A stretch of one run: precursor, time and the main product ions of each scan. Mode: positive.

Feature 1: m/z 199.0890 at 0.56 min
high, 25 to 60%: 172.1062, 131.0078, 187.0149, 113.0553, 135.0739, 86.0604, 134.0605
top, over 60%: 181.0853, 181.0464, 181.0627, 155.0713, 138.0590, 163.1430, 107.0646, 167.0393, 131.0914, 139.0749, 152.0684

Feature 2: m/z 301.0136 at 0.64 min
low, up to 5%: 217.2664, 241.0923, 282.1113, 187.0935
mid, 5 to 25%: 186.0912, 301.0118, 299.1444, 185.0805, 222.0620, 223.0576, 169.0644, 219.0407, 195.0796, 159.0416, 289.0354, 215.0926, 230.9213
top, over 60%: 221.0586

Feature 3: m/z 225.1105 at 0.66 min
mid, 5 to 25%: 145.0410, 167.0598, 191.0213, 155.0395, 188.0110, 194.0862, 185.1299, 139.0475, 153.0300, 178.0844, 124.0837, 83.0504, 191.0632, 119.0838
top, over 60%: 225.1074

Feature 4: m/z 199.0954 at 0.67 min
low, up to 5%: 152.9912, 175.0237, 179.0336, 99.0450
mid, 5 to 25%: 155.0724, 137.0254, 178.1167, 98.0116, 167.2144, 109.1002, 175.0443, 183.1006, 100.0723, 158.9581, 181.0870, 97.1026, 109.0637
top, over 60%: 199.0918

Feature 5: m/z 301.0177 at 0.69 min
low, up to 5%: 168.0570, 177.0972, 221.0041, 226.0774, 241.1229
mid, 5 to 25%: 185.0810, 301.0165, 223.0514, 205.0343, 222.0641, 169.0641, 299.1168, 108.0634, 204.0319, 299.1501, 209.1256
high, 25 to 60%: 186.0873
top, over 60%: 221.0587

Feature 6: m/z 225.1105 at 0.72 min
low, up to 5%: 127.0174, 146.0587, 99.0454, 99.0803
mid, 5 to 25%: 170.0647, 211.0705, 223.0531, 154.9357, 208.1476, 134.0797, 98.0590, 140.9637, 206.0692, 93.0687, 153.0262, 190.0360, 179.0689
top, over 60%: 225.1124

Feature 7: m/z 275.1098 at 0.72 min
mid, 5 to 25%: 259.1214, 195.0990, 119.0583, 203.0177, 139.0722, 187.0905, 137.0301, 221.0806, 165.0477, 219.0458, 229.1082, 245.0931, 256.1690, 97.0637, 141.0883, 113.9616, 198.0701
top, over 60%: 275.1116

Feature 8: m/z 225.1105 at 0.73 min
mid, 5 to 25%: 147.0550, 207.0905, 123.0463, 133.0973, 178.1051, 162.0801, 186.0860, 214.0660, 160.0588, 164.0754, 127.9677, 159.0457, 151.0388, 168.0680, 185.0443, 123.0832, 173.0504
top, over 60%: 225.1080

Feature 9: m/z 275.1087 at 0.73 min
mid, 5 to 25%: 141.0341, 238.0805, 97.0646, 179.0343, 200.0729, 139.0743, 155.0080, 193.0407, 217.0482, 261.0905, 197.1068, 187.0627, 185.0818, 194.0108, 204.0604, 265.1044, 202.0479
top, over 60%: 275.1090

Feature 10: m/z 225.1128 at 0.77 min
high, 25 to 60%: 212.0327, 139.0533, 186.0915, 163.0763, 143.0505, 83.0859, 189.0542, 179.1061, 184.9624, 193.1246, 119.0840, 181.0762
top, over 60%: 137.0640, 131.0175, 111.0784, 183.9151

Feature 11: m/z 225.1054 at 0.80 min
low, up to 5%: 183.0335, 223.0708, 135.0565, 171.0863, 125.0657, 180.0717, 181.0271, 183.1012, 199.0942, 218.9695, 139.0791, 99.0437, 181.0777
mid, 5 to 25%: 207.0965, 216.0861, 148.0370, 191.1385
top, over 60%: 225.1075

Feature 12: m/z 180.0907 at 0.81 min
mid, 5 to 25%: 168.0760, 151.0282, 155.0518, 116.0219, 118.1518, 162.0879, 159.0842, 154.9998, 167.0847, 125.1001, 165.0736, 171.0602, 114.0303, 142.0878, 157.0397, 111.0813
top, over 60%: 180.0908, 171.0850

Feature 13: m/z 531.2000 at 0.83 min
mid, 5 to 25%: 265.0068, 373.1313, 181.0522, 283.0228, 371.1321, 377.1458, 217.0708, 193.0838, 259.0536, 353.0753, 435.0832, 325.0917, 199.0662, 245.0305, 273.1031, 209.0123
high, 25 to 60%: 371.0881
top, over 60%: 389.0919

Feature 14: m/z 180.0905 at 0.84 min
low, up to 5%: 176.0621, 127.0084, 123.0107, 121.0670
mid, 5 to 25%: 143.1039, 123.0433, 151.0754, 125.0969, 144.0470, 163.0750, 140.0632, 109.0316, 153.0665, 162.0730, 172.0902, 130.0604
top, over 60%: 171.0852, 180.0902

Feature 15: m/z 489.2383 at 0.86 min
mid, 5 to 25%: 217.0762, 311.1162, 330.1312, 331.1388, 313.1294, 311.1525, 187.0210, 241.1136, 291.1598, 312.1171, 243.1045, 409.1508, 175.0637, 301.0749, 180.0927, 205.0404, 223.0516
top, over 60%: 329.1298

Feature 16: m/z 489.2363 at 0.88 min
mid, 5 to 25%: 205.0325, 217.0735, 331.1413, 313.1326, 217.0406, 199.0652, 167.0671, 330.1278, 171.0808, 169.0147, 311.1354, 487.1425, 489.2401, 191.9659, 257.1239, 374.1705, 127.1194
top, over 60%: 329.1253

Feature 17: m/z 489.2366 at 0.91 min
mid, 5 to 25%: 205.0373, 331.0900, 184.0730, 313.1279, 275.0816, 209.0807, 311.1186, 181.0537, 169.0352, 330.1285, 171.0857, 201.0847, 313.0730, 187.0204, 161.0606, 276.1028
high, 25 to 60%: 217.0751
top, over 60%: 329.1289

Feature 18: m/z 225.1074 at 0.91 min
low, up to 5%: 163.0268, 112.0515
mid, 5 to 25%: 156.0664, 155.1078, 107.0854, 123.0839, 207.1034, 207.0666, 167.0823, 219.0552, 207.1332, 191.0573, 137.0632, 153.0536, 178.0530, 97.0293, 192.9822
top, over 60%: 225.1097

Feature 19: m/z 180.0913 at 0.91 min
low, up to 5%: 124.0473, 145.0997, 158.0565, 134.0995, 103.0540
mid, 5 to 25%: 127.0518, 118.0507, 144.0619, 143.1076, 159.0275, 155.0341, 97.1046, 159.0721, 145.0182, 147.0352, 154.0825
top, over 60%: 171.0855, 180.0900

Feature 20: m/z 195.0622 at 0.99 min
low, up to 5%: 148.0678
mid, 5 to 25%: 135.0503, 151.0359, 147.0491, 139.0547, 151.0967, 124.0429, 126.0433, 132.0841, 95.0488, 179.1245, 107.0689, 151.0739, 184.0730, 89.0589, 132.9603
top, over 60%: 195.0632

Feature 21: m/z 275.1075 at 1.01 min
low, up to 5%: 159.1029, 202.0743, 229.0987, 208.1275, 217.1003, 216.0772, 93.0665, 137.0767, 123.0403, 165.0876, 197.0417, 212.0894, 192.1386, 139.0633, 201.0359, 144.0450, 232.1181
top, over 60%: 275.1103

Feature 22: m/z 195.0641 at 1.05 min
low, up to 5%: 99.0835
mid, 5 to 25%: 179.0692, 135.0405, 89.0621, 159.0954, 83.0490, 115.0749, 121.0614, 176.0808, 148.0580, 189.0320, 149.0987, 116.0716, 151.0585, 150.0627, 83.0886, 177.0805
top, over 60%: 195.0626

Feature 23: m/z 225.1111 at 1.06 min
high, 25 to 60%: 164.0421, 181.0507, 207.1052, 129.0691, 109.0639, 167.0316, 157.0326, 200.9675, 145.0971
top, over 60%: 207.0641, 209.1532

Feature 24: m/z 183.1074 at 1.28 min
mid, 5 to 25%: 155.1076, 125.0624, 133.0287, 137.0950, 123.0775, 165.0550, 151.0492, 167.0956, 131.0872, 138.0408, 81.0709, 95.0876, 121.1040, 123.0400, 149.0611
high, 25 to 60%: 159.9690, 97.0666
top, over 60%: 165.0914

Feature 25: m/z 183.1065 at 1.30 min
mid, 5 to 25%: 93.0725, 159.9678, 133.0324, 165.0525, 141.0903, 127.0655, 155.1099, 97.0636, 81.0682, 137.0591, 158.9851, 180.0449, 99.9484, 119.0576
high, 25 to 60%: 137.0946, 125.0589, 123.0790
top, over 60%: 165.0912

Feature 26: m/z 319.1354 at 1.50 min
low, up to 5%: 91.0387, 217.1177, 279.0442
mid, 5 to 25%: 261.1345, 131.0020, 303.1353, 276.1360, 118.0861, 288.9779, 226.1114, 185.0911, 229.1615, 234.0932, 285.0327, 265.0739, 250.0244, 261.1013
top, over 60%: 319.1366

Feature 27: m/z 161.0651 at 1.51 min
low, up to 5%: 146.0714, 156.0544, 125.0968
mid, 5 to 25%: 86.0237, 137.0125
high, 25 to 60%: 147.0478, 138.0425
top, over 60%: 161.0658

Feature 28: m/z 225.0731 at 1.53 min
mid, 5 to 25%: 199.0743, 179.0708, 159.9700, 93.0661, 97.1006, 160.0836, 179.1266, 223.0956, 167.0168, 177.0110, 192.0392, 130.0661, 155.9957, 190.9648, 207.1404, 209.0300
top, over 60%: 225.0723

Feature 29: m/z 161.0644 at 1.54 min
low, up to 5%: 133.1175, 133.1016
mid, 5 to 25%: 138.0428, 126.0478, 147.0513, 113.9626, 84.9591, 108.0514, 133.1576
top, over 60%: 161.0647

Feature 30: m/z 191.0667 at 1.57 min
mid, 5 to 25%: 96.0507, 165.0170, 169.0643, 152.0175, 189.0470, 127.0261, 150.0153, 131.0626, 154.9940, 145.0281, 172.0776, 144.9556, 147.0710
top, over 60%: 191.0686

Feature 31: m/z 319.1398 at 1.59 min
mid, 5 to 25%: 303.1448, 226.0685, 153.0446, 185.0750, 219.0497, 143.0568, 167.0735, 314.9793, 266.0990, 275.1118, 192.0810, 267.2012, 145.0509, 279.0807, 187.0689, 207.0594, 286.0995
top, over 60%: 319.1386

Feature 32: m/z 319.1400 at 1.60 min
mid, 5 to 25%: 303.1419, 102.0925, 109.1044, 161.0894, 178.0050, 291.0889, 105.0198, 183.0325, 239.0585, 139.0446, 169.0458, 205.0825, 108.0793, 197.1134, 216.9655, 234.0333, 215.1035
top, over 60%: 319.1364

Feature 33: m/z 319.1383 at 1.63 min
low, up to 5%: 317.1703, 139.0447
mid, 5 to 25%: 303.1413, 288.0894, 143.0715, 235.0678, 257.1129, 238.0440, 301.1949, 285.1682, 127.0411, 284.1526, 159.1201, 261.0833, 205.0438, 261.1366, 317.2018
top, over 60%: 319.1353

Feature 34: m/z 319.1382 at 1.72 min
low, up to 5%: 143.0551, 303.1400, 221.0646, 86.0998, 283.1709, 206.0529, 291.0426, 317.0479, 217.0262, 157.0720, 191.0688, 204.0837
mid, 5 to 25%: 261.1328, 207.0659, 154.0665, 89.0602, 97.0661
top, over 60%: 319.1357

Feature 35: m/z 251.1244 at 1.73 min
mid, 5 to 25%: 206.0429, 239.0521, 152.0752, 166.0688, 215.0996, 195.0673, 191.0285, 103.0650, 215.0364, 205.0882, 175.1088, 233.0177, 172.0575, 185.0849, 195.1211, 209.0792, 139.0988
top, over 60%: 251.1225

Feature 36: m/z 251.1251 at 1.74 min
low, up to 5%: 243.0166
mid, 5 to 25%: 171.1194, 206.0677, 89.0580, 233.1262, 201.0420, 191.0848, 212.7650, 180.0550, 115.0612, 180.0145, 143.1103, 196.0874, 235.1092
top, over 60%: 251.1269

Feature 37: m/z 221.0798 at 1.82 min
high, 25 to 60%: 179.0723, 201.0462, 140.0320, 159.0832, 186.0854, 143.0872, 148.9804
top, over 60%: 205.0526, 113.0370, 165.0380, 123.0619, 181.0946, 151.0754

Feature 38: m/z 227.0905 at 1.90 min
mid, 5 to 25%: 209.0775, 167.0722, 163.1154, 99.0450, 209.1518, 168.0749, 159.0667, 181.9498, 105.0305, 211.1356, 131.0002, 210.1479, 179.0760, 192.1053, 219.0163, 110.1036
high, 25 to 60%: 178.0637
top, over 60%: 227.0894

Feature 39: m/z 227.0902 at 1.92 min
mid, 5 to 25%: 191.1065, 136.0540, 166.0550, 151.1142, 209.1568, 163.1127, 167.0687, 145.1056, 195.0647, 198.0571, 99.0442, 146.0339, 185.0501, 149.1288, 160.0502, 178.0956, 213.0531
top, over 60%: 227.0887

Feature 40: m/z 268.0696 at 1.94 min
high, 25 to 60%: 113.9610, 239.0890, 251.0210, 148.0398, 224.0922, 261.0690, 241.0701, 153.0096, 233.0741, 228.0911, 259.0996, 131.0843, 140.9839, 243.0089, 105.0699
top, over 60%: 103.0788, 209.0682, 249.1143

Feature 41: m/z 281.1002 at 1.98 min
mid, 5 to 25%: 263.0941, 115.0371, 219.0640, 223.0918, 185.0273, 217.0469, 219.1007, 251.0888, 124.9909, 140.0792
high, 25 to 60%: 259.0641, 268.0696, 185.0780, 167.0667, 211.0537, 183.0783, 158.0205
top, over 60%: 277.0758

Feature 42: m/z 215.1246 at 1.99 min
low, up to 5%: 207.0554, 196.0775
mid, 5 to 25%: 167.0690, 107.0408, 196.1050, 97.0636, 179.1187, 133.1010, 109.0951, 157.0859, 128.0796, 199.0997, 163.0755, 168.0756, 189.0901, 197.1198
top, over 60%: 215.1264

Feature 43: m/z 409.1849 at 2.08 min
low, up to 5%: 185.0851, 307.1599, 321.1170, 86.0933, 126.0419
mid, 5 to 25%: 407.1895, 365.1411, 223.0989, 209.0824, 391.1949, 241.1389, 276.1453, 225.0788, 260.1083, 125.0598, 251.1198, 261.0709
top, over 60%: 409.1852

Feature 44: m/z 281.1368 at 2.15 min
low, up to 5%: 196.1019, 99.0691, 151.0949, 279.1263, 259.0270, 177.1077, 149.1035, 85.0633, 136.0838, 175.1119, 207.1379
mid, 5 to 25%: 265.1421, 165.0513, 211.0721, 212.0765, 264.0899, 269.0799
top, over 60%: 281.1362

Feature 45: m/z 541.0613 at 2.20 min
mid, 5 to 25%: 539.1761, 284.1289, 273.0319, 269.1362, 272.0334, 151.0361, 243.1195, 285.1569, 279.1228, 266.1557, 268.1749, 419.2316, 169.0839
high, 25 to 60%: 283.1513, 281.1336, 283.1185, 156.0114
top, over 60%: 271.0328

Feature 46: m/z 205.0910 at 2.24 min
low, up to 5%: 126.0475, 145.0201, 174.0785, 141.0955, 148.0570, 93.0660, 147.0414, 159.0358, 175.0681, 181.0627, 135.0495, 161.0955, 199.0671, 125.0049
mid, 5 to 25%: 183.0779, 161.0643, 182.0126
top, over 60%: 205.0905

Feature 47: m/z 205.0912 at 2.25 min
low, up to 5%: 149.0982, 163.0770, 148.0554, 141.0392, 147.0156, 187.0430, 162.0815, 187.0774, 141.0887, 181.0366, 163.0323, 142.9995, 158.0065, 184.0861, 189.0276
mid, 5 to 25%: 183.0779, 161.0643
top, over 60%: 205.0918

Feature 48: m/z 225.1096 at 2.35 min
low, up to 5%: 95.0511, 179.1035, 161.1239, 199.0884, 207.1056, 209.1087, 209.1550, 215.0405, 149.0949, 153.0922
mid, 5 to 25%: 207.1408, 139.0771, 139.1131, 147.0748, 115.0346, 121.0656, 121.0979
top, over 60%: 225.1115

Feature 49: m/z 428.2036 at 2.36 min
mid, 5 to 25%: 125.0004, 265.1429, 415.2540, 267.1474, 185.0706, 85.0292, 175.1135, 183.0668, 177.1101, 111.0379, 208.1406, 265.0969, 372.1348, 193.0746, 328.1146, 298.0943
high, 25 to 60%: 428.2000
top, over 60%: 184.0734

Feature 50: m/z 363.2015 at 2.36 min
low, up to 5%: 179.0715, 167.0279, 207.0965, 275.0696, 140.0730, 273.0268, 171.0819, 93.0684, 181.0569, 233.1338, 171.0504, 183.1085, 227.0905, 193.0584, 201.1146, 279.0623
mid, 5 to 25%: 361.1837
top, over 60%: 363.1989

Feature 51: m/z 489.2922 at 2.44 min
mid, 5 to 25%: 189.1143, 295.1685, 251.1403, 267.1674, 163.0922, 487.1707, 221.1337, 209.1158, 285.0206, 87.0447, 101.0591, 231.0493, 181.0479, 191.0718
high, 25 to 60%: 89.0616, 177.1129
top, over 60%: 489.2936, 133.0860

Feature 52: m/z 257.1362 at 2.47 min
mid, 5 to 25%: 123.1147, 179.1075, 95.0473, 196.1077, 81.0664, 241.1057, 133.0986, 137.0945, 193.1419, 193.0747, 249.1041, 238.1483, 139.1120, 144.0908, 166.0555, 249.1252, 143.0918
top, over 60%: 257.1357

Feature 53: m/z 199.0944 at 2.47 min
mid, 5 to 25%: 179.0567, 158.9635, 181.0892, 121.0643, 146.0422, 91.0401, 153.0556, 155.0716, 140.1117, 151.1115, 189.0433, 157.0178, 91.0551, 121.0925, 163.1004, 180.1095, 161.0413
top, over 60%: 199.0940

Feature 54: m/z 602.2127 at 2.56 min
low, up to 5%: 397.1274, 323.1451, 495.1550, 251.1262, 320.1040, 205.0813, 204.0754, 281.0874, 549.1682
mid, 5 to 25%: 250.1172, 219.1018, 268.1256, 187.0769, 167.0712, 599.3306
high, 25 to 60%: 602.2118, 267.1242
top, over 60%: 249.1109

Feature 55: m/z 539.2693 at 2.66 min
low, up to 5%: 219.1018, 343.1016, 295.1524, 243.1569, 123.0404, 293.1507, 258.0793, 537.2689, 279.1283, 267.1624, 310.1239
mid, 5 to 25%: 181.0505, 283.1532, 281.1323, 481.2596, 279.1552, 482.2605
top, over 60%: 539.2672

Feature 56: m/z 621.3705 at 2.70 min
mid, 5 to 25%: 177.1131, 477.9866, 558.0156, 247.9314, 475.9906, 413.9753, 393.9691, 245.9364, 246.9204, 455.9872, 287.9487, 233.1396, 351.9643
high, 25 to 60%: 133.0851, 540.0062, 89.0607, 619.1993
top, over 60%: 621.3689

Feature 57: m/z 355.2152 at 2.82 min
mid, 5 to 25%: 101.0604, 353.1947, 189.1123, 139.0858, 145.0849, 291.0987, 161.1016, 233.1379, 283.1725, 195.1227, 282.0930, 134.0863, 117.0724, 102.0679, 87.0431
high, 25 to 60%: 177.1129
top, over 60%: 89.0601, 133.0865

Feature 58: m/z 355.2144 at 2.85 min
mid, 5 to 25%: 327.2031, 145.0843, 161.0969, 101.0606, 148.0907, 134.0897, 107.0673, 189.1187, 205.1294, 183.1143, 99.0467, 108.0686, 243.1094, 195.1203
high, 25 to 60%: 177.1123, 353.1927
top, over 60%: 89.0594, 133.0855

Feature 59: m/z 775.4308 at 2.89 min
low, up to 5%: 771.4810, 772.4815, 754.4545, 133.0872
top, over 60%: 775.4304

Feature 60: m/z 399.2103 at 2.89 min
low, up to 5%: 133.0868, 89.0589, 396.2006, 397.7084, 177.1131, 388.2192, 375.1833, 199.0978, 349.1845, 388.7213, 269.1504, 381.2282, 397.1479, 261.1337
mid, 5 to 25%: 396.7045, 397.2058, 211.0922
top, over 60%: 399.2102

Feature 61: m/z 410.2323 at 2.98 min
mid, 5 to 25%: 145.0873, 101.0612, 188.1024, 261.1342, 361.1868, 405.2203, 399.2421, 166.0901, 391.1973, 87.0425, 247.1323, 148.1006
high, 25 to 60%: 410.2264, 177.1149, 393.2115, 349.1880
top, over 60%: 89.0600, 133.0866

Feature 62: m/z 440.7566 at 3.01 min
mid, 5 to 25%: 439.2305, 388.2198, 305.1576, 269.1480, 349.1853, 172.0914, 361.1843
high, 25 to 60%: 437.2341, 432.7484, 418.2147, 393.2106, 177.1114, 247.1316, 405.2093, 418.7184
top, over 60%: 432.2447, 133.0865, 89.0604

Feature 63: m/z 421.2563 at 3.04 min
mid, 5 to 25%: 101.0613, 145.0862, 181.0527, 155.0979, 280.1720, 134.0866, 233.1367, 371.2276, 239.1531, 221.1353, 327.2019, 189.1072, 87.0454, 102.0660, 258.1607
high, 25 to 60%: 177.1131
top, over 60%: 133.0866, 89.0604

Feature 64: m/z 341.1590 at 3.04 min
mid, 5 to 25%: 181.0497, 339.1818, 141.0532, 155.0357, 339.2088, 167.0700, 171.0583, 305.1424, 291.1250, 165.0621, 323.1855, 311.0953, 155.0707, 165.0878, 323.1422
top, over 60%: 169.0499, 170.0578, 341.1594

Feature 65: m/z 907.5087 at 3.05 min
low, up to 5%: 903.5601, 904.5573, 89.0608
top, over 60%: 907.5080

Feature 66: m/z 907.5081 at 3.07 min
low, up to 5%: 903.5574, 904.5676, 89.0598
top, over 60%: 907.5084

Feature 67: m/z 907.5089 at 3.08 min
low, up to 5%: 903.5555, 886.5171, 177.1097, 904.5569, 331.1837, 904.8713
top, over 60%: 907.5084

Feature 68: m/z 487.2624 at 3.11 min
low, up to 5%: 89.0597, 476.7748, 177.1128, 393.2098, 485.7541, 207.0532, 437.2368, 481.2626, 349.1850, 462.7443, 405.2135, 449.2346
mid, 5 to 25%: 484.7557, 476.2721, 485.2553, 133.0851
high, 25 to 60%: 484.2543
top, over 60%: 487.2623

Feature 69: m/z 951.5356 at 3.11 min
low, up to 5%: 947.5873, 89.0592, 177.1126, 948.5723, 133.0860
top, over 60%: 951.5347

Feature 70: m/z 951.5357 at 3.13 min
low, up to 5%: 947.5817, 177.1110, 948.5897, 549.1580, 133.0847, 456.2727, 181.0479, 949.5948, 389.2221, 834.6154
top, over 60%: 951.5331

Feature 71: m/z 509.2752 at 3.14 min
low, up to 5%: 498.7861, 181.0495, 493.2643, 393.2104, 177.1116, 481.2640, 437.2333, 261.1305, 207.0553, 484.7559, 405.2097
mid, 5 to 25%: 506.7689, 507.2725, 498.2849, 133.0846, 89.0604
high, 25 to 60%: 506.2658
top, over 60%: 509.2755

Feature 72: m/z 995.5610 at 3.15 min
low, up to 5%: 991.6099, 992.5955, 133.0835, 499.1989, 990.5975, 974.5763, 993.6249
top, over 60%: 995.5598

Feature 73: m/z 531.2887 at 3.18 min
low, up to 5%: 133.0854, 177.1119, 525.2863, 393.2080, 349.1831, 437.2351, 506.2686, 481.2637, 207.0537, 521.2985, 305.1503
mid, 5 to 25%: 528.7823, 520.2988, 529.2822, 520.8023, 89.0602
high, 25 to 60%: 528.2787
top, over 60%: 531.2880

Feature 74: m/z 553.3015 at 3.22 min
low, up to 5%: 133.0856, 89.0607, 543.3130, 437.2329, 177.1105, 493.2593, 481.2557, 349.1802, 291.1602, 233.0667, 525.2897, 335.1893
mid, 5 to 25%: 550.7958, 542.3102, 551.2946, 542.8131
high, 25 to 60%: 550.2924
top, over 60%: 553.3014
